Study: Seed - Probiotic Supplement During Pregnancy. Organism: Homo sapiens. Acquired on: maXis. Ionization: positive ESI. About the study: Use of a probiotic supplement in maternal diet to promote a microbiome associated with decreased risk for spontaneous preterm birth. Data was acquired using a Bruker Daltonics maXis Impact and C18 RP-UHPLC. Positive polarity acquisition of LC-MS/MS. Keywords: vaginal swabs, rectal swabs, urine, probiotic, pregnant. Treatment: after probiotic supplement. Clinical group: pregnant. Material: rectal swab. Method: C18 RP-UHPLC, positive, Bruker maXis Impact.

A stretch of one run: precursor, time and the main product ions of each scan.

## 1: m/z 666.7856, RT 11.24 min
mz	Abundance
115.9647	543
117.0918	377
117.9578	323
325.1979	280
380.2524	427
389.2481	323
409.2703	526
409.7709	341
437.2806	296
438.2931	369
438.7947	452
447.2890	526
467.3060	521
496.3324	447
505.3337	581
563.3735	377
582.4050	288
621.4156	730
662.2680	280
663.4603	313
664.4796	369
666.7825	10000

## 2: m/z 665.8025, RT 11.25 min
mz	Abundance
331.2135	4631
351.2279	5625
351.7303	5273
371.2421	4243
380.2523	6592
438.2937	5981
438.7923	4116
447.2900	8037
467.3149	7651
496.3299	4373
496.8359	5723
505.3361	7266
621.4099	6689
648.4518	3892
662.4752	4758
662.8030	4790
663.4587	10000

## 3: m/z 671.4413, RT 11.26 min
mz	Abundance
667.4567	430
667.7891	5273
668.1228	10000
668.4572	6655
668.7908	2028
669.1262	729

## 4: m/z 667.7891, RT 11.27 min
mz	Abundance
666.7816	223
667.1199	243
667.3423	54
667.4545	8501
667.7888	10000
668.1234	6172

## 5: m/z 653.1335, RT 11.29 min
mz	Abundance
87.0438	1403
101.0973	621
115.9645	892
117.0911	2330
117.9621	474
157.1216	1199
166.1292	775
175.1323	1328
233.1777	818
337.1058	10000
338.1080	1156
339.1115	468
389.2529	676
447.2988	996
563.3823	922
564.3808	480
621.4120	504

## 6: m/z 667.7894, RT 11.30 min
mz	Abundance
666.7855	145
667.1157	135
667.4541	8745
667.6949	59
667.7881	10000
668.1230	6084

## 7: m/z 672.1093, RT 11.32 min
mz	Abundance
247.0563	203
365.1490	250
447.2939	272
621.4227	336
655.3592	210
667.4578	242
667.7892	478
668.1250	2332
668.4573	10000
668.7907	9473
669.1269	4700
669.4620	1261
669.7923	542
670.4496	242
672.1136	743

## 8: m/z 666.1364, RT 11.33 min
mz	Abundance
117.0923	9712
175.1308	3396
233.1753	4275
380.2496	4619
389.2544	10000
409.2694	8818
438.2915	4944
438.7930	5229
447.2973	3379
467.3109	4331
495.2699	5210
496.3325	5669
505.3363	3855
506.3405	4009
525.3546	7900
551.3351	5039
554.3723	4141
563.3742	5669
621.4211	7080
622.4243	3474
662.4744	3416
663.4586	4541

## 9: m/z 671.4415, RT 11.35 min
mz	Abundance
667.4546	368
667.7891	5649
668.1237	10000
668.4581	6733
668.7914	2324
669.1248	812
669.4604	260

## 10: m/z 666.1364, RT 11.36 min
mz	Abundance
175.1330	1111
186.1231	1121
380.2434	1378
383.1426	1188
389.2481	1183
409.2726	1132
438.2896	1780
439.2039	4006
440.2082	1862
467.3106	1204
495.2664	10000
496.2678	3435
496.3278	1620
505.3314	1353
551.3299	7368
552.3346	2969
563.3774	1183
607.3948	3154
608.3962	2515
621.4207	1364
663.4592	2542
664.4599	1199

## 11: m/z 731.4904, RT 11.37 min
mz	Abundance
69.0486	596
117.9603	373
365.1374	373
551.3293	586
607.3958	407
664.4559	591
667.4618	1022
667.7994	1152
668.1202	562
686.4428	2252
687.4434	10000
688.4446	2517
689.4491	378
711.1503	455
729.4786	625
729.8054	378

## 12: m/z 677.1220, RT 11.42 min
mz	Abundance
129.9889	679
185.1194	660
337.1068	2480
365.1374	3667
366.1444	1378
409.2655	1022
429.2788	640
437.2810	501
582.3822	541
661.7939	515
677.1190	10000

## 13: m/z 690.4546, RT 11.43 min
mz	Abundance
80.9528	279
129.9912	346
204.0919	269
216.9186	391
667.4556	6895
667.7890	6865
668.1267	4224
668.4522	2200
668.7935	557
686.4403	442
686.8000	5859
687.1343	9810
687.2181	388
687.4677	10000
687.8036	4060
688.1395	2126
688.4721	804

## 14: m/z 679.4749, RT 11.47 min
mz	Abundance
115.0791	726
175.1322	621
337.1070	1501
338.1095	497
365.1387	4148
379.2377	578
389.2532	631
408.2643	449
409.7701	636
438.2976	473
438.7880	861
445.2830	555
447.2950	645
467.3124	578
496.3235	1200
554.3735	454
609.3443	569
661.7759	454
676.7858	6538
677.1215	10000
677.4541	4431
677.7889	2964

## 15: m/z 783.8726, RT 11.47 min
mz	Abundance
226.9491	481
337.1009	481
648.9991	458
667.7841	833
686.8089	867
687.1288	447
764.8468	609
764.8887	749
780.1769	447
781.2036	643
782.1863	609
783.8689	10000

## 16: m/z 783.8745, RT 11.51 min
mz	Abundance
129.9887	465
226.9517	388
667.4534	368
686.8130	663
781.1887	1077
782.2051	328
783.8730	10000

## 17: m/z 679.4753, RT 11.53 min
mz	Abundance
175.1358	1465
313.2015	1351
337.1060	2476
351.2267	1071
365.1385	2542
380.2503	1333
389.2507	1595
409.2682	1256
409.7743	1089
437.2787	893
438.2889	2357
438.7899	1226
447.2949	1393
467.3084	2285
496.3285	1738
496.8345	1381
525.3550	1327
554.3785	1018
676.7864	4453
677.1207	10000
677.4541	3340
677.7900	2256

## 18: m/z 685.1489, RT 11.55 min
mz	Abundance
117.0922	5180
158.9675	5835
226.9488	5119
371.2410	6787
380.2448	5238
409.2714	10000
438.2880	7860
438.7952	5180
447.3058	5238
496.3288	6073
506.3477	5716
659.9415	5537
661.4641	5180
667.4498	6963
667.7964	6549
679.4667	9348
681.9263	6848

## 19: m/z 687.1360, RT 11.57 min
mz	Abundance
685.4399	122
687.1360	10000

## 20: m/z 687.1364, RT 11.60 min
mz	Abundance
685.4363	81
687.1360	10000

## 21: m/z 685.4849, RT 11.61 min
mz	Abundance
216.9210	6708
226.9507	8219
371.2409	6753
380.2499	6265
389.2513	7817
409.2670	6265
409.7729	7420
467.3086	7329
496.3318	9370
496.8387	7018
505.3412	6311
525.3566	10000
681.8934	7685
683.2404	6132

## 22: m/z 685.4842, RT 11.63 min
mz	Abundance
117.0930	3034
175.1333	4927
273.1932	3300
322.2043	3131
380.2429	3251
389.2533	4270
409.2670	3397
438.2890	10000
438.7863	4758
447.2927	5459
467.3067	4369
467.8074	3008
468.3131	3712
496.3370	3665
505.3317	3519
525.3494	5944
563.3870	4416
621.4177	3738
679.4557	3423
682.2535	3811
682.5598	2912

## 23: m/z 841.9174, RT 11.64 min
mz	Abundance
158.9661	397
216.9241	289
226.9527	839
328.9997	401
686.8066	878
687.1442	1470
687.4739	467
687.8078	589
783.8613	481
784.2100	414
822.2284	453
822.5675	1456
822.9070	1425
823.2375	659
823.5645	404
841.9156	10000

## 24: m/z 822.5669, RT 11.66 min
mz	Abundance
216.9223	157
337.1038	122
686.8068	416
687.1353	537
687.4711	332
822.5674	10000

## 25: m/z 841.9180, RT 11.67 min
mz	Abundance
90.9775	446
216.9200	482
226.9523	707
554.3652	387
686.7996	843
687.1304	486
687.4776	821
783.5374	405
784.1974	350
822.2359	1108
822.5681	1042
822.8974	843
823.5665	567
841.9118	10000

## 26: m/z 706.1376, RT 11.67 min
mz	Abundance
158.9654	538
226.9505	312
365.1367	704
686.3255	214
686.4625	208
686.8026	8853
687.1365	10000
687.4720	5430
687.8052	2354
688.1328	654
688.4706	248
706.1467	3486

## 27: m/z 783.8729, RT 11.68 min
mz	Abundance
129.9881	126
226.9563	209
686.7983	583
687.1423	783
687.4776	330
687.8011	183
780.4948	107
781.1926	215
782.1854	212
783.8721	10000

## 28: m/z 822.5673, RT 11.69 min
mz	Abundance
132.9873	152
216.9261	157
226.9511	260
386.9936	111
420.8841	111
686.8045	492
687.1285	619
687.4727	432
822.5674	10000

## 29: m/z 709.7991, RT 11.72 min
mz	Abundance
129.9895	279
226.9525	217
365.1351	262
686.8026	7183
687.1360	10000
687.4688	5874
687.8041	2964
688.1399	820
688.4682	251
706.1448	1493
706.4802	1982
706.8137	1224
707.1548	835
707.4866	386
708.1685	236

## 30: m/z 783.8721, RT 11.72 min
mz	Abundance
64.9820	121
158.9645	129
197.9799	106
216.9268	165
226.9541	249
467.3018	173
641.9202	110
686.7994	717
687.1400	587
687.4716	230
687.8091	117
781.2004	365
782.1895	121
782.3335	106
783.8749	10000

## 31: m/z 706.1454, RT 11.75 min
mz	Abundance
129.9863	244
158.9653	574
216.9263	205
226.9553	663
365.1392	458
366.1344	249
686.8008	8763
687.1356	10000
687.4734	5608
687.8022	2597
688.1368	769
688.4763	211
706.1469	9854

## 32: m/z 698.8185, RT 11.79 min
mz	Abundance
90.9782	997
129.9888	488
158.9664	544
226.9518	863
380.2436	432
387.2342	390
437.2791	925
438.2932	663
438.7849	503
466.3008	575
467.3191	586
467.8231	483
495.8383	396
680.8000	421
680.8419	390
681.1225	704
681.4675	591
696.1354	5537
696.4702	10000
696.7999	4561
697.1340	2285

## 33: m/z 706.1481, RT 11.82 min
mz	Abundance
90.9805	76
129.9889	65
158.9666	149
216.9243	94
226.9538	374
265.9621	65
337.1034	75
365.1346	282
366.1444	105
445.2670	72
686.6235	80
686.8002	1858
687.1375	2288
687.4681	930
687.8013	407
688.4799	76
703.5008	68
706.1485	10000

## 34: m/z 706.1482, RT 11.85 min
mz	Abundance
64.9817	70
90.9776	66
158.9663	138
226.9541	281
365.1375	110
681.4484	83
686.8018	997
687.1377	1003
687.4661	578
687.8075	151
688.1314	89
706.1482	10000

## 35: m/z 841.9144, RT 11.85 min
mz	Abundance
226.9551	490
352.9009	142
554.8797	190
687.1312	226
687.4666	151
706.1432	152
772.9917	121
783.5452	310
783.8795	143
784.2025	213
784.5391	131
822.2419	166
822.5715	615
822.9097	140
841.9141	10000

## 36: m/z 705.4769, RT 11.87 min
mz	Abundance
132.9890	321
158.9655	763
226.9516	1264
265.9666	239
337.0986	355
365.1369	974
380.2464	456
389.2516	307
409.2661	245
438.2913	358
472.9663	276
679.4533	293
681.4198	267
686.8031	2345
687.1384	2201
687.4702	1303
705.4775	10000

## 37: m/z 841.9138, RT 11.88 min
mz	Abundance
200.9505	208
216.9246	229
226.9504	198
371.2417	130
409.2761	175
496.3272	160
496.8237	137
686.7978	299
687.1403	238
706.1570	142
706.4827	269
707.1570	157
783.8731	267
784.2068	186
822.2445	192
822.5671	258
822.9077	202
823.2450	125
841.9140	10000

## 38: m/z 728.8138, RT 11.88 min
mz	Abundance
90.9778	396
129.9892	1171
158.9648	655
216.9212	535
226.9533	886
265.9598	388
398.8279	338
454.9688	365
685.4355	962
686.4438	753
686.8000	931
687.1390	454
705.4865	806
705.8115	1154
706.1450	5635
706.4836	10000
706.6276	338
706.8159	5439
706.9276	361
707.1498	2668
707.4947	1274
726.1531	490

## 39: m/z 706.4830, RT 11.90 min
mz	Abundance
158.9643	58
226.9535	78
365.1370	80
686.7977	375
687.1363	166
687.4688	103
706.4826	10000

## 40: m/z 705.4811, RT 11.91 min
mz	Abundance
90.9795	802
118.0941	322
158.9638	997
216.9217	603
226.9546	1602
265.9661	405
351.2322	353
365.1351	1282
380.2450	295
409.7725	391
438.2857	926
447.2901	336
467.8253	298
496.3364	497
505.3424	357
525.3564	336
686.7525	350
686.8067	1029
687.1348	1701
687.4706	1131
701.2111	332
705.4754	10000

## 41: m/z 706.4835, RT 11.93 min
mz	Abundance
158.9664	62
226.9543	54
365.1360	54
686.8022	137
687.1353	81
687.4700	62
706.4827	10000

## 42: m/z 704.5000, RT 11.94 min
mz	Abundance
90.9768	4675
158.9653	9917
175.1339	4229
216.9236	7236
226.9532	7520
365.1457	5161
409.2721	3821
410.2783	4187
447.2888	4229
467.3102	4146
505.3351	4878
603.9066	3862
679.4589	7847
686.7946	6343
687.1384	10000
687.4717	4592
693.6377	4473

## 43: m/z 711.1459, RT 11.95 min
mz	Abundance
90.9756	463
129.9896	854
158.9626	504
216.9241	670
265.9652	581
337.1083	925
686.8005	2688
687.1378	1133
687.4698	1910
687.8081	895
688.1436	486
706.4681	842
706.8151	1494
707.1533	1952
707.4893	10000
707.8166	5674
708.1646	4058
708.4670	563
709.1683	997
711.1444	3938

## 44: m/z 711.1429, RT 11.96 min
mz	Abundance
90.9788	547
129.9904	486
216.1019	399
226.9544	1185
337.1047	654
366.1393	480
686.8035	2120
687.1384	1599
687.4777	818
687.8051	700
706.1477	480
706.4863	521
706.8257	664
707.1547	2529
707.4858	10000
707.8182	8130
708.1586	2622
708.4890	1226
709.1539	756
711.1442	3384

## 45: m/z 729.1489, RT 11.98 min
mz	Abundance
90.9778	260
158.9659	269
226.9532	567
255.9366	216
265.9630	218
685.4404	343
706.1495	7500
706.2962	235
706.4824	10000
706.8181	5874
707.1492	2595
707.4854	1333
707.8196	317
725.8264	641
726.1580	493

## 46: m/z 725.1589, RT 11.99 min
mz	Abundance
129.9896	385
158.9663	574
216.9209	577
226.9531	602
265.9644	481
685.4407	667
686.4323	409
706.1475	10000
706.4815	9995
706.5623	254
706.6293	251
706.8181	5356
707.1546	2186
707.4763	512
725.1591	2474

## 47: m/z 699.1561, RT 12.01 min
mz	Abundance
117.0935	2340
175.1360	2172
186.1235	2847
313.1988	2542
342.2221	2644
351.2252	3210
371.2418	2798
380.2461	4417
389.2516	3613
409.2660	6426
409.7697	3130
438.2879	10000
438.7916	2932
447.2965	3628
467.3096	5879
467.8080	2380
496.3307	4910
496.8295	2386
525.3509	4221
525.8473	2097
554.3723	2360
554.8740	2273

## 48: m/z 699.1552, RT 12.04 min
mz	Abundance
117.0914	5889
351.2259	3193
380.2460	6025
380.7498	3530
389.2510	3201
409.2679	8301
409.7680	5054
438.2869	10000
438.7926	5566
447.2964	5532
467.3104	7593
467.8100	4517
468.3135	2625
496.3298	6641
496.8329	4050
497.3310	2510
525.3522	5942
525.8538	3523
554.3716	2871
554.8781	3557
583.3903	2803
583.8958	2419

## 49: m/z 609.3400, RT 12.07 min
mz	Abundance
80.9505	483
129.9902	452
216.9247	743
606.4314	389
607.3154	1472
609.3411	10000

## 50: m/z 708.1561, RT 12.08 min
mz	Abundance
706.1476	8276
706.4825	10000

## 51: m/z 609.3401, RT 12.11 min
mz	Abundance
80.9503	1048
82.9456	868
129.9873	817
158.9629	579
198.8646	495
206.8964	926
216.9241	1389
218.9247	887
226.9548	1332
249.9117	502
607.3300	2212
609.3409	10000

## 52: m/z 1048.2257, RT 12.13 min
mz	Abundance
158.9627	798
200.9559	472
216.9256	780
218.9223	911
226.9537	1365
352.8974	386
412.8614	413
1048.2311	10000
